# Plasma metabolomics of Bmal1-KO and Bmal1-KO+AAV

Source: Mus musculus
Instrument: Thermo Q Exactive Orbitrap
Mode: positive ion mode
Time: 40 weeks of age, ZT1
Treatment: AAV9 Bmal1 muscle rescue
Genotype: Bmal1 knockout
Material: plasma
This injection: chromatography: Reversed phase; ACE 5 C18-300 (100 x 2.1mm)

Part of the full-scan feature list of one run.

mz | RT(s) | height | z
233.986 | 44 | 2.5e5 | -
584.638 | 44 | 2.5e5 | -
496.678 | 44 | 2.5e5 | -
336.014 | 44 | 2.3e5 | -
574.607 | 44 | 2.3e5 | -
486.649 | 44 | 2.2e5 | -
518.647 | 44 | 2.0e5 | -
580.642 | 44 | 1.8e5 | -
682.578 | 44 | 1.8e5 | -
656.573 | 44 | 1.7e5 | -
700.551 | 44 | 1.7e5 | -
502.670 | 44 | 1.7e5 | -
560.627 | 44 | 1.7e5 | -
181.961 | 44 | 1.7e5 | -
672.548 | 44 | 1.5e5 | -
554.635 | 44 | 1.4e5 | -
690.523 | 44 | 1.4e5 | -
376.723 | 44 | 1.3e5 | -
800.492 | 44 | 1.3e5 | -
740.537 | 44 | 1.3e5 | -
660.569 | 44 | 1.2e5 | -
250.778 | 44 | 1.1e5 | -
644.594 | 44 | 1.0e5 | -
258.809 | 44 | 7.6e5 | -
314.769 | 44 | 6.9e5 | -
432.685 | 44 | 6.6e5 | -
370.732 | 44 | 4.2e5 | -
500.673 | 44 | 4.0e5 | -
284.001 | 44 | 3.5e5 | -
316.767 | 44 | 3.3e5 | -
616.589 | 44 | 2.8e5 | -
203.931 | 44 | 2.7e5 | -
135.977 | 44 | 2.7e5 | -
299.975 | 44 | 2.7e5 | -
192.998 | 44 | 2.6e5 | -
546.604 | 44 | 2.6e5 | -
572.610 | 44 | 2.3e5 | -
251.030 | 44 | 2.3e5 | -
632.564 | 44 | 2.1e5 | -
268.027 | 44 | 2.0e5 | -
